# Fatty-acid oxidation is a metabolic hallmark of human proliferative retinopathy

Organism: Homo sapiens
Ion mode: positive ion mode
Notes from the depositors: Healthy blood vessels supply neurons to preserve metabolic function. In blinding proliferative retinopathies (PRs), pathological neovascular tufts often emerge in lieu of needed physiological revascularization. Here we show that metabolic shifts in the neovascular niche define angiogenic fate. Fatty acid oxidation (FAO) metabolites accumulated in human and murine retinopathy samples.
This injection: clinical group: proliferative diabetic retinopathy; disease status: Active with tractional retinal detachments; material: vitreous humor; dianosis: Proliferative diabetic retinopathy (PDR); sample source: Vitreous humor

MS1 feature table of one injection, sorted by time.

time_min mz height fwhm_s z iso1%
6.10 167.048 1.9e5 5 - -
6.10 273.018 1.4e5 5 - -
6.11 141.000 1.1e6 10 - -
6.11 182.190 4.5e5 4 1 21
6.11 327.207 1.6e5 3 - -
6.12 203.139 2.0e6 4 1 9
6.12 311.037 6.6e5 4 1 11
6.12 327.337 2.3e5 4 - -
6.12 615.455 1.4e5 4 2 74
6.13 169.986 7.2e5 7 - -
6.13 307.100 3.1e5 6 - -
6.13 512.102 1.8e5 4 - -
6.14 318.300 8.9e5 3 1 23
6.14 228.269 8.4e5 3 1 14
6.14 246.243 3.8e5 4 - -
6.14 467.137 3.5e5 6 - -
6.14 381.079 3.3e5 4 - -
6.14 300.290 2.1e5 4 - -
6.14 309.142 1.8e5 5 - -
6.14 423.147 1.5e5 3 - -
6.14 313.053 1.5e5 8 - -
6.15 140.071 4.6e5 4 - -
6.15 230.025 1.8e5 3 - -
6.16 110.020 1.3e6 2 - -
6.16 98.512 9.2e5 2 - -
6.16 172.956 9.1e5 2 - -
6.16 138.995 6.4e5 2 - -
6.16 186.981 5.9e5 3 - -
6.16 91.054 5.7e5 2 - -
6.16 130.061 5.6e5 2 - -
6.16 275.009 5.3e5 2 - -
6.16 158.961 5.0e5 3 - -
6.16 159.969 4.3e5 2 - -
6.16 171.993 2.6e5 3 - -
6.16 199.988 2.2e5 4 - -
6.16 130.966 2.2e5 3 - -
6.16 236.939 2.0e5 4 - -
6.16 213.983 1.5e5 2 - -
6.16 152.071 1.5e6 12 - -
6.16 133.101 4.2e5 3 - -
6.16 339.150 1.6e5 4 - -
6.16 184.170 1.4e5 3 - -
6.17 244.079 3.6e5 5 - -
6.17 361.176 2.4e5 6 1 28
6.18 101.071 7.0e5 6 - -
6.19 110.020 8.4e5 2 - -
6.19 138.995 8.2e5 2 - -
6.19 184.985 7.1e5 2 - -
6.19 359.196 5.3e5 4 1 22
6.19 113.964 5.3e5 2 - -
6.19 98.512 5.2e5 2 - -
6.19 159.969 4.1e5 2 - -
6.19 154.990 3.5e5 2 - -
6.19 180.990 3.5e5 2 - -
6.19 174.953 2.7e5 2 - -
6.19 183.988 2.4e5 2 - -
6.19 97.969 2.0e5 2 - -
6.19 601.439 1.7e5 8 2 74
6.20 299.306 4.7e5 3 1 16
6.21 250.178 4.1e5 14 1 14
6.21 127.073 2.8e5 4 - -
6.21 105.954 2.8e5 11 - -
6.21 123.964 1.8e5 10 - -
6.22 369.384 1.8e6 4 1 22
6.22 87.055 6.9e5 15 1 5
6.22 132.048 5.0e5 4 - -
6.22 172.040 3.8e5 4 - -
6.22 108.048 2.5e5 4 - -
6.23 210.149 6.3e5 4 1 13
6.23 121.966 3.9e5 9 - -
6.23 305.158 3.8e5 26 - -
6.23 205.068 3.4e5 17 - -
6.23 90.037 2.7e5 4 - -
6.23 224.113 1.7e5 7 - -
6.23 103.956 5.8e5 11 - -
6.23 142.097 3.4e5 56 - -
6.24 327.206 1.7e5 4 - -
6.24 362.326 1.6e5 4 - -
6.25 166.123 3.1e5 4 1 11
6.26 112.050 2.2e6 2 1 4
6.26 415.254 7.1e5 5 1 20
6.26 293.084 3.1e5 12 - -
6.27 134.032 1.5e6 3 1 4
6.27 114.091 8.3e5 14 - -
6.27 218.211 5.5e5 3 1 15
6.27 272.258 2.7e5 4 1 17
6.27 114.066 2.3e5 6 - -
6.28 80.948 1.6e5 13 - -
6.28 286.101 1.5e5 5 - -
6.29 205.050 7.3e5 5 1 5
6.29 86.096 1.7e5 4 - -
6.30 271.274 1.3e6 4 1 17
6.30 141.000 9.8e5 5 - -
6.30 267.077 6.9e5 5 1 12
6.30 163.133 4.3e5 28 - -
6.30 245.095 3.9e5 4 1 7
6.30 341.352 2.5e5 4 - -
6.30 146.071 2.0e5 4 - -
6.30 183.068 2.5e5 4 - -
6.30 205.079 1.4e5 25 - -
6.31 184.985 5.7e5 3 - -
6.31 86.096 5.7e5 2 - -
6.31 139.988 3.1e5 3 - -
6.31 235.591 2.7e5 4 1 17
6.31 303.884 2.6e5 4 - -
6.31 275.889 2.0e5 4 - -
6.31 143.959 1.9e5 3 - -
6.31 453.785 1.7e5 4 - -
6.31 130.966 1.6e5 3 - -
6.31 234.773 1.6e5 4 - -
6.31 299.889 1.6e5 3 - -
6.31 199.988 1.5e5 5 - -
6.32 236.177 9.2e5 4 1 12
6.32 154.072 8.8e5 2 - -
6.32 623.452 1.6e5 10 2 69
6.34 125.986 2.0e5 29 - -
6.35 154.072 1.2e6 3 1 5
6.35 110.020 2.9e5 6 - -
6.36 141.000 9.7e5 8 - -
6.37 304.154 2.2e6 19 - -
6.37 333.157 6.9e5 5 1 19
6.37 527.200 4.7e5 6 1 27
6.37 364.121 4.2e5 6 1 15
6.37 142.123 3.2e5 47 - -
6.37 549.182 1.9e5 7 1 24
6.37 265.091 1.9e5 4 - -
6.37 307.100 1.8e5 4 - -
6.37 206.046 1.8e5 3 - -
6.37 311.175 1.8e5 5 1 19
6.37 226.144 1.5e5 5 - -
6.37 100.050 1.3e6 2 - -
6.37 313.321 2.3e5 4 1 24
6.39 122.032 2.2e6 2 - -
6.39 165.113 5.9e5 61 - -
6.39 373.160 5.0e5 2 - -
6.39 262.238 1.6e5 4 - -
6.40 184.985 3.6e5 3 - -
6.40 126.066 2.2e5 3 - -
6.40 139.988 2.1e5 3 - -
6.41 217.107 6.5e5 7 - -
6.41 158.961 1.8e5 4 - -
6.42 199.094 5.6e5 3 - -
6.42 101.047 1.5e5 4 - -
6.43 221.076 1.9e5 3 - -
6.43 423.064 1.5e5 6 - -
6.43 171.149 1.8e6 17 - -
6.43 261.015 6.8e5 3 1 5
6.43 202.999 1.8e5 4 - -
6.43 464.149 1.5e5 3 - -
6.44 114.091 7.7e5 3 - -
6.44 85.028 1.9e5 8 - -
6.44 381.079 1.5e5 9 - -
6.45 87.055 4.3e5 2 - -
6.45 645.465 1.4e5 7 2 79
6.46 325.113 1.6e5 8 - -
6.46 305.084 1.5e5 7 - -
6.47 124.087 2.2e6 7 1 6
6.47 135.003 3.4e5 18 - -
6.48 521.213 9.3e5 13 1 27
6.48 364.121 2.8e5 5 - -
6.49 114.066 1.0e6 2 - -
6.49 141.000 8.5e5 14 - -
6.49 217.107 6.1e5 3 - -
6.49 285.290 5.6e5 3 1 17
6.49 610.206 3.0e5 4 1 21
6.49 98.512 2.0e5 6 - -
6.49 140.962 1.5e5 5 - -
6.50 227.175 1.2e6 3 2 28
6.50 208.133 5.1e5 3 - -
6.50 284.064 2.2e5 3 - -
6.50 513.191 2.0e5 3 - -
6.50 158.961 1.9e5 5 - -
6.50 203.052 1.6e5 4 - -
6.50 136.048 2.1e6 2 - -
6.50 385.379 7.5e5 4 1 22
6.50 113.964 2.8e5 5 - -
6.50 494.811 2.4e5 3 - -
6.51 101.071 2.1e6 10 1 5
6.51 87.055 5.4e5 6 - -
6.51 139.988 3.3e5 4 - -
6.51 381.149 2.9e5 3 - -
6.51 159.969 2.3e5 6 - -
6.51 478.164 2.2e5 3 - -
6.51 180.990 1.7e5 5 - -
6.51 498.401 1.6e5 4 1 36
6.51 139.963 1.5e5 5 - -
6.52 138.995 7.2e5 6 - -
6.52 217.014 4.1e5 2 - -
6.52 138.091 3.3e5 5 - -
6.52 120.065 2.7e5 6 - -
6.52 299.889 1.8e5 4 - -
6.53 86.071 9.6e5 2 - -
6.53 189.098 3.1e5 3 - -
6.53 459.280 2.9e5 4 1 31
6.53 360.150 2.3e5 9 - -
6.54 475.325 8.8e5 5 1 27
6.54 156.138 1.9e5 10 - -
6.55 100.112 4.8e5 25 - -
6.55 152.022 3.9e5 5 - -
6.55 303.026 2.1e5 5 - -
